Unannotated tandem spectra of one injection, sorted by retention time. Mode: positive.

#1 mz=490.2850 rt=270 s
x = np.array([147.0443, 189.0922, 191.0714, 227.1261, 228.1292, 235.0979, 245.1383, 299.1439, 365.1968, 366.2032, 367.1978, 452.2299, 469.2423, 470.2469])
int = np.array([32, 29, 27, 100, 21, 49, 25, 35, 76, 29, 22, 25, 92, 64])

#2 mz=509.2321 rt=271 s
x = np.array([185.0532, 185.1174, 209.1522, 228.1387, 247.0929, 331.2354, 337.0938, 366.6616, 471.2458, 475.2986, 489.2810, 507.2347, 507.3011, 509.2358])
int = np.array([9, 8, 10, 8, 8, 13, 8, 9, 9, 14, 10, 10, 25, 100])

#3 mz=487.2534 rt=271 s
x = np.array([99.0258, 125.0933, 227.1256, 228.1298, 245.1383, 246.1421, 261.1075, 277.1476, 299.1472, 365.1974, 366.2042, 451.2296, 469.2408, 470.2437])
int = np.array([11, 17, 76, 17, 32, 11, 18, 15, 33, 54, 16, 18, 100, 40])

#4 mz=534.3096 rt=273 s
x = np.array([135.0804, 145.0660, 147.0470, 189.0923, 191.0712, 235.0985, 263.1624, 355.2022, 409.2240, 410.2271, 501.2935, 515.2706, 532.3299, 534.3113])
int = np.array([11, 13, 26, 13, 39, 16, 12, 11, 100, 40, 12, 15, 17, 48])

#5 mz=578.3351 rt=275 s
x = np.array([103.0195, 147.0433, 191.0734, 261.1086, 321.1690, 337.1055, 338.1089, 364.2023, 365.1344, 441.2148, 453.2498, 454.2502, 575.3218, 578.3394])
int = np.array([19, 36, 17, 17, 32, 82, 22, 17, 18, 17, 51, 18, 33, 100])

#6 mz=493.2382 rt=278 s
x = np.array([125.0948, 163.0779, 253.0095, 267.1558, 273.1648, 319.1538, 401.2067, 402.2149, 438.2593, 456.2583, 475.2762, 491.2548, 491.2932, 493.2402])
int = np.array([13, 6, 6, 7, 6, 6, 6, 6, 7, 8, 7, 20, 14, 100])

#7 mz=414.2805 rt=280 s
x = np.array([105.9622, 133.0993, 183.1388, 191.1031, 209.1156, 227.1284, 229.1432, 245.1318, 297.1647, 359.2129, 361.2302, 379.2462, 397.2552, 399.2346])
int = np.array([11, 15, 13, 16, 31, 43, 18, 14, 12, 16, 20, 100, 25, 46])

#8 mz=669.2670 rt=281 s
x = np.array([133.0853, 144.0955, 145.1044, 183.1190, 223.1489, 335.1801, 353.1940, 369.1660, 435.2344, 613.3334, 649.3957, 665.3817, 667.3893, 669.2744])
int = np.array([9, 13, 12, 10, 10, 14, 15, 11, 10, 10, 9, 10, 13, 100])

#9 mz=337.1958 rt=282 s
x = np.array([107.0311, 150.0627, 154.0735, 165.0924, 190.1012, 193.0871, 223.0978, 225.1091, 231.1151, 275.1385, 317.2784, 321.1676, 335.2160, 337.1967])
int = np.array([9, 9, 9, 10, 9, 17, 10, 15, 10, 9, 13, 11, 63, 100])

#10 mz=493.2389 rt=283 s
x = np.array([96.0486, 96.0856, 123.0440, 147.1133, 179.1083, 192.1020, 228.1264, 278.1840, 294.1782, 456.2620, 476.2638, 491.2624, 491.2960, 493.2401])
int = np.array([3, 3, 3, 3, 4, 3, 3, 3, 4, 4, 4, 3, 6, 100])

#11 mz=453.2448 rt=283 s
x = np.array([137.0922, 161.0927, 171.0980, 209.1196, 227.1275, 228.1385, 241.0824, 254.0634, 270.1224, 296.1456, 351.2076, 364.1605, 451.2668, 453.2426])
int = np.array([6, 6, 7, 9, 7, 9, 6, 7, 6, 7, 8, 6, 14, 100])

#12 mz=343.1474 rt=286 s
x = np.array([105.0325, 121.1067, 163.0748, 164.0775, 178.1387, 183.1003, 210.1195, 234.1185, 243.1709, 272.1033, 289.1831, 307.1958, 309.2032, 341.1936])
int = np.array([36, 6, 100, 11, 5, 5, 5, 5, 5, 5, 8, 8, 8, 10])

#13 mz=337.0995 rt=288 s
x = np.array([114.9920, 149.0514, 157.0442, 191.0703, 193.1369, 209.1149, 221.1454, 254.0986, 287.1085, 297.1486, 332.2168, 335.1821, 335.2166, 337.1041])
int = np.array([3, 5, 4, 3, 4, 3, 3, 3, 3, 8, 3, 8, 18, 100])

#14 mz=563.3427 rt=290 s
x = np.array([125.0937, 231.1333, 337.0996, 352.2146, 359.2006, 447.2744, 463.2578, 489.3105, 503.2928, 529.3068, 545.3273, 547.3721, 560.3412, 561.3385])
int = np.array([26, 22, 21, 24, 19, 31, 21, 20, 20, 19, 37, 27, 30, 100])

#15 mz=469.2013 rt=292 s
x = np.array([105.0708, 150.1017, 196.1018, 197.1305, 209.1638, 242.1272, 251.1282, 266.1251, 388.2199, 409.1837, 435.2723, 467.2203, 467.2989, 469.2031])
int = np.array([14, 6, 6, 6, 6, 6, 8, 6, 6, 14, 6, 6, 7, 100])

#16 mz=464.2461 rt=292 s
x = np.array([105.0691, 109.0647, 147.1148, 156.0914, 207.1349, 217.1444, 235.1343, 327.1768, 384.2735, 387.1945, 388.2026, 443.2924, 447.2241, 464.2417])
int = np.array([19, 16, 100, 11, 20, 12, 11, 22, 12, 57, 15, 16, 13, 14])

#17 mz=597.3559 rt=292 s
x = np.array([107.0497, 167.1065, 228.1297, 287.1084, 343.1508, 365.1324, 381.2164, 433.2170, 527.3762, 561.3707, 563.3731, 595.2681, 595.3444, 597.3605])
int = np.array([12, 9, 9, 11, 8, 13, 9, 8, 10, 10, 10, 8, 25, 100])

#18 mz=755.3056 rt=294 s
x = np.array([105.0681, 123.0749, 131.0862, 145.1007, 194.1022, 195.1150, 253.1552, 254.1613, 409.2641, 451.0537, 515.2194, 575.2444, 753.3940, 755.3100])
int = np.array([11, 7, 7, 7, 8, 11, 6, 6, 7, 6, 8, 6, 8, 100])

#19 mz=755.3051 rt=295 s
x = np.array([128.0605, 133.0626, 143.0870, 181.0930, 195.1178, 211.1373, 225.1395, 253.1596, 443.0584, 455.2049, 695.2836, 723.3545, 753.3027, 755.3099])
int = np.array([9, 8, 8, 9, 10, 6, 6, 9, 6, 11, 7, 7, 9, 100])

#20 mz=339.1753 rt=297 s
x = np.array([149.1339, 183.1407, 199.1174, 207.0872, 211.0926, 239.1326, 303.1613, 319.2283, 321.1684, 337.1029, 337.1489, 337.1952, 337.2210, 339.1749])
int = np.array([8, 8, 7, 7, 10, 8, 10, 8, 13, 100, 10, 16, 10, 16])

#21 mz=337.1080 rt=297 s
x = np.array([104.9251, 149.1289, 152.1179, 158.0872, 211.0974, 214.0977, 226.0802, 239.2032, 251.1015, 259.1679, 267.0663, 301.2137, 335.1862, 335.2155])
int = np.array([40, 38, 38, 40, 43, 38, 41, 38, 69, 60, 38, 43, 100, 96])

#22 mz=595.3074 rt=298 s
x = np.array([91.0571, 163.0690, 209.0774, 239.1244, 279.1600, 337.1128, 361.3699, 365.1364, 367.2097, 377.1834, 563.3935, 577.3695, 593.3328, 595.3110])
int = np.array([8, 12, 11, 11, 15, 15, 8, 9, 8, 9, 9, 8, 16, 100])

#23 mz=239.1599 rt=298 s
x = np.array([105.0336, 117.0937, 123.1215, 135.1161, 150.9870, 163.0751, 164.0789, 167.1371, 187.0761, 205.1560, 223.1637, 237.0341, 237.1076, 239.1617])
int = np.array([63, 9, 8, 7, 8, 100, 15, 8, 8, 9, 9, 8, 13, 32])

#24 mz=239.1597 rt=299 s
x = np.array([105.0331, 121.1001, 163.0745, 163.1212, 164.0755, 165.0924, 185.0937, 187.1143, 208.1199, 215.1404, 223.1270, 237.1015, 237.1444, 239.1606])
int = np.array([45, 7, 100, 8, 15, 5, 6, 6, 6, 6, 12, 6, 9, 94])

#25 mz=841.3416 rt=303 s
x = np.array([109.0669, 147.1136, 155.0898, 185.1157, 193.1081, 323.1767, 421.2024, 467.2468, 481.2197, 550.0864, 554.3378, 837.3860, 839.4772, 841.3442])
int = np.array([8, 11, 8, 8, 11, 9, 11, 10, 12, 9, 9, 8, 10, 100])

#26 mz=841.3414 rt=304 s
x = np.array([91.0508, 117.0670, 129.0658, 157.1025, 161.1004, 221.1304, 279.1792, 280.1811, 297.1805, 421.1859, 475.2656, 481.2138, 541.2448, 841.3490])
int = np.array([8, 7, 11, 12, 8, 11, 11, 8, 8, 17, 9, 7, 8, 100])

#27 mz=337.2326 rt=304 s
x = np.array([127.1153, 137.0623, 146.1362, 151.1438, 163.0783, 203.1864, 255.1235, 285.1414, 291.1892, 321.2090, 322.2588, 335.1772, 335.2161, 337.2339])
int = np.array([21, 22, 19, 22, 44, 20, 25, 20, 23, 27, 21, 45, 41, 100])

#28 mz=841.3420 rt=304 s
x = np.array([119.0838, 131.0863, 143.0838, 155.0812, 175.1099, 179.0850, 206.1051, 221.1305, 227.1197, 279.1753, 377.2132, 481.2159, 501.2790, 841.3471])
int = np.array([7, 7, 6, 5, 8, 7, 6, 5, 5, 14, 5, 6, 4, 100])

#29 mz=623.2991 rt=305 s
x = np.array([107.0538, 121.1023, 125.0658, 147.0745, 167.1091, 209.0779, 282.2078, 294.2229, 337.1052, 385.1931, 586.3213, 621.2659, 621.3103, 623.2999])
int = np.array([9, 12, 9, 9, 9, 14, 9, 12, 16, 9, 10, 11, 19, 100])

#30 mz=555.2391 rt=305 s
x = np.array([131.0851, 179.0029, 195.1008, 227.1200, 351.2146, 399.2380, 495.2199, 517.3130, 521.3424, 537.3356, 539.3646, 553.2870, 553.3354, 555.2407])
int = np.array([9, 9, 8, 8, 8, 7, 11, 8, 11, 10, 10, 8, 9, 100])

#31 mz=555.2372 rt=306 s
x = np.array([107.0851, 109.0998, 117.0685, 131.0839, 132.0880, 145.0962, 227.1277, 233.1535, 337.1002, 399.2347, 521.3524, 537.3346, 539.3605, 555.2407])
int = np.array([11, 7, 10, 7, 7, 7, 12, 7, 7, 13, 12, 10, 6, 100])

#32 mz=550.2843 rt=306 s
x = np.array([117.0699, 119.0868, 131.0845, 144.0926, 173.1319, 233.1520, 333.2000, 412.2361, 413.2143, 473.2392, 474.2408, 515.3372, 547.3572, 548.3592])
int = np.array([22, 24, 23, 21, 45, 98, 19, 22, 27, 100, 25, 20, 53, 34])

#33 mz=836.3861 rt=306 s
x = np.array([105.0697, 117.0722, 133.0985, 221.1327, 227.0556, 279.1714, 339.1913, 399.2176, 459.2345, 639.3145, 699.3250, 700.3314, 759.3314, 836.3938])
int = np.array([36, 43, 36, 70, 36, 36, 42, 46, 72, 49, 81, 35, 75, 100])

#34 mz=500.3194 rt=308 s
x = np.array([151.1095, 193.1204, 195.0997, 211.0774, 261.1103, 262.1132, 277.1798, 295.1884, 296.1932, 335.2207, 337.1061, 485.3058, 497.1734, 498.1810])
int = np.array([12, 12, 8, 8, 12, 12, 22, 34, 10, 12, 14, 10, 85, 100])

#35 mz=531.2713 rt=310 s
x = np.array([105.0683, 107.0834, 119.0849, 120.0878, 133.0650, 135.0769, 235.1475, 243.0993, 263.1274, 307.1174, 397.2008, 411.1734, 529.3483, 531.2723])
int = np.array([4, 3, 100, 12, 12, 4, 4, 4, 16, 7, 6, 6, 4, 17])

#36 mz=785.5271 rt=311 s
x = np.array([107.0846, 119.0815, 131.0839, 135.0837, 163.1059, 268.2622, 269.2649, 270.2714, 371.3255, 372.3301, 375.2076, 415.2073, 437.1913, 438.1978])
int = np.array([8, 7, 7, 7, 8, 100, 20, 7, 79, 23, 12, 13, 26, 9])

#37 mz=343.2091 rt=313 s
x = np.array([105.0332, 125.0952, 133.1017, 139.0759, 150.9726, 155.1055, 163.0744, 164.0782, 189.1091, 209.1176, 227.1218, 325.2031, 326.2017, 343.2111])
int = np.array([54, 12, 6, 6, 6, 7, 100, 21, 12, 11, 13, 8, 7, 9])

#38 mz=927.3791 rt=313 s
x = np.array([97.0646, 117.0671, 123.0772, 181.1007, 231.1153, 247.1535, 305.1877, 507.2303, 567.2614, 611.2821, 787.3978, 923.0155, 923.4530, 927.3809])
int = np.array([13, 10, 16, 15, 12, 11, 11, 10, 11, 10, 13, 15, 11, 100])

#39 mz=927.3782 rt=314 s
x = np.array([91.0515, 131.0818, 149.0928, 259.1422, 305.1840, 308.2920, 333.1672, 344.3077, 365.2112, 448.2208, 567.2582, 627.2781, 925.4689, 927.3857])
int = np.array([7, 9, 6, 7, 9, 7, 7, 7, 9, 9, 7, 7, 9, 100])

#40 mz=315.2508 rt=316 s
x = np.array([105.0328, 123.1160, 125.0938, 133.1018, 149.0583, 150.0618, 163.0741, 164.0775, 278.2209, 280.2076, 281.2086, 295.2233, 296.2277, 297.2049])
int = np.array([48, 12, 11, 14, 100, 24, 50, 9, 9, 9, 20, 31, 14, 15])

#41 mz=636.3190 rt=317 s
x = np.array([105.0691, 143.0835, 145.1016, 157.0958, 199.1474, 259.1668, 319.1918, 320.1953, 397.2147, 499.2540, 559.2746, 560.2816, 633.3597, 636.3174])
int = np.array([15, 16, 18, 29, 40, 62, 36, 22, 18, 23, 100, 28, 16, 24])

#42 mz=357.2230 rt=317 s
x = np.array([105.0319, 123.0774, 127.1131, 137.0940, 143.0683, 157.0852, 163.0753, 189.1031, 195.1003, 323.2268, 324.2749, 355.1279, 355.2737, 357.2231])
int = np.array([37, 7, 9, 11, 7, 10, 100, 8, 16, 7, 7, 7, 7, 16])

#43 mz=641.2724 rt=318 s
x = np.array([121.1018, 128.0598, 133.0974, 199.1449, 200.1515, 211.1037, 300.7144, 331.1868, 335.1846, 351.2103, 373.2203, 429.7488, 639.3590, 641.2740])
int = np.array([12, 10, 7, 12, 7, 8, 7, 9, 7, 7, 8, 7, 10, 100])

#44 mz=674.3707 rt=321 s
x = np.array([105.0319, 131.0817, 149.0569, 163.0742, 227.1280, 228.1266, 315.1225, 337.1042, 343.1521, 365.1367, 415.2323, 469.2382, 639.3447, 657.3482])
int = np.array([42, 17, 41, 78, 34, 19, 22, 45, 53, 100, 17, 28, 18, 19])

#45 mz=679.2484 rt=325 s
x = np.array([105.0310, 149.0601, 187.0054, 251.1217, 307.1835, 337.1026, 338.1076, 363.2051, 365.1344, 365.1978, 366.1377, 367.1358, 645.3495, 677.4088])
int = np.array([3, 4, 3, 3, 3, 46, 10, 5, 100, 4, 16, 7, 3, 3])

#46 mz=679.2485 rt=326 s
x = np.array([105.0321, 105.0677, 163.0716, 337.1036, 337.2360, 338.1058, 339.1191, 365.1335, 365.1907, 365.2255, 366.1354, 367.1378, 368.1461, 575.3911])
int = np.array([4, 3, 4, 60, 3, 15, 4, 100, 4, 9, 31, 4, 3, 3])

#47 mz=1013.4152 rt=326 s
x = np.array([131.0858, 145.1004, 221.1363, 261.1507, 273.1556, 391.2275, 451.2564, 593.2623, 653.2953, 713.3126, 715.3029, 773.3500, 1008.4902, 1013.4196])
int = np.array([8, 11, 9, 9, 8, 13, 8, 10, 9, 9, 8, 10, 8, 100])

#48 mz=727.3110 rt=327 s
x = np.array([129.0648, 131.0840, 133.0948, 141.0683, 147.1153, 155.0824, 187.1062, 225.1615, 257.1500, 337.1025, 367.2534, 411.2343, 724.4371, 727.3153])
int = np.array([9, 12, 11, 9, 12, 13, 9, 20, 9, 19, 10, 43, 9, 100])

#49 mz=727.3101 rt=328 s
x = np.array([117.0696, 119.0847, 129.0710, 131.0841, 145.1005, 183.1178, 187.1168, 196.1241, 225.1635, 367.1804, 677.4188, 723.3590, 725.3956, 727.3130])
int = np.array([12, 14, 9, 8, 8, 9, 8, 9, 15, 8, 8, 9, 8, 100])

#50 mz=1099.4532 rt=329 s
x = np.array([117.0672, 145.1042, 231.1172, 243.1099, 357.2165, 619.2898, 739.3281, 799.3403, 860.3683, 919.4030, 980.4047, 1095.5026, 1096.5035, 1099.4565])
int = np.array([8, 8, 10, 8, 11, 9, 9, 8, 11, 15, 8, 10, 13, 100])

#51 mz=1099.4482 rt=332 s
x = np.array([119.0837, 183.1191, 188.1165, 191.0876, 357.2155, 477.2602, 739.3288, 799.3561, 920.4260, 979.4061, 1095.5142, 1096.4980, 1097.5161, 1099.4580])
int = np.array([8, 9, 8, 11, 13, 8, 11, 11, 10, 9, 16, 11, 9, 100])

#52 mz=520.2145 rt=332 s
x = np.array([105.0319, 106.0380, 125.0955, 149.0588, 150.0622, 163.0753, 184.0763, 193.0843, 199.1483, 275.1223, 293.1017, 294.1044, 295.1191, 337.1261])
int = np.array([59, 11, 11, 100, 19, 12, 17, 35, 9, 11, 57, 14, 11, 26])

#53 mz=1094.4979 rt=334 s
x = np.array([155.0842, 157.0991, 169.1000, 185.0980, 207.1128, 215.1428, 294.1483, 318.1959, 620.3056, 679.3117, 739.3226, 799.3653, 1017.4661, 1094.4985])
int = np.array([30, 24, 22, 22, 21, 21, 27, 22, 23, 35, 25, 32, 41, 100])

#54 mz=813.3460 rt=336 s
x = np.array([117.0698, 129.0681, 133.0983, 143.0838, 171.1168, 209.1254, 210.1336, 251.1796, 252.1775, 311.1969, 432.2405, 453.2211, 733.3489, 813.3478])
int = np.array([7, 6, 6, 6, 8, 11, 6, 7, 7, 7, 6, 6, 7, 100])

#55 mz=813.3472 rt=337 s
x = np.array([107.0503, 117.0727, 129.0663, 155.0854, 157.0964, 199.1116, 251.1757, 252.1841, 453.2132, 733.3562, 809.4183, 810.3867, 811.5210, 813.3517])
int = np.array([6, 10, 7, 11, 7, 7, 17, 9, 9, 8, 7, 6, 7, 100])

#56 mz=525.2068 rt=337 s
x = np.array([119.0841, 147.1133, 153.0892, 185.1099, 209.1537, 231.1332, 267.1183, 365.1330, 453.3325, 471.3391, 490.3633, 491.3770, 507.3580, 525.2081])
int = np.array([5, 5, 6, 5, 5, 5, 6, 10, 4, 4, 4, 4, 5, 100])

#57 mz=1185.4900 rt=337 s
x = np.array([383.2397, 504.2824, 705.3168, 825.3682, 886.3766, 945.4072, 946.4058, 1005.4347, 1007.4222, 1065.4619, 1125.4684, 1181.5610, 1182.5441, 1185.4960])
int = np.array([8, 8, 10, 10, 9, 18, 9, 15, 7, 14, 11, 12, 8, 100])

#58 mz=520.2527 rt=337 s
x = np.array([105.0331, 117.0905, 118.1040, 163.0737, 164.0764, 188.1000, 209.1535, 221.1167, 265.1022, 265.1334, 323.1404, 363.2431, 369.1286, 517.2993])
int = np.array([37, 31, 7, 100, 18, 7, 9, 13, 8, 8, 8, 8, 10, 9])

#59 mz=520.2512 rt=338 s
x = np.array([105.0337, 117.0891, 118.0940, 124.9969, 147.1134, 149.0225, 163.0747, 164.0769, 209.1113, 221.1178, 227.1308, 261.1035, 517.3160, 518.3179])
int = np.array([33, 39, 13, 11, 12, 21, 100, 17, 13, 17, 14, 12, 13, 16])

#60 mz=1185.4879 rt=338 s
x = np.array([251.1439, 503.2793, 825.3646, 826.3864, 885.3735, 945.4072, 1005.4278, 1065.4469, 1066.4518, 1125.4712, 1181.5327, 1182.5391, 1183.5466, 1185.4879])
int = np.array([17, 16, 29, 15, 18, 23, 17, 34, 21, 20, 19, 16, 16, 100])

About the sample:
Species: Homo sapiens
MS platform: maXis
Study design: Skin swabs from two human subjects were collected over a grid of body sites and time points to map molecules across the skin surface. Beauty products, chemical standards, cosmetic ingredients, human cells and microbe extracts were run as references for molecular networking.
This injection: material: skin swab
Study: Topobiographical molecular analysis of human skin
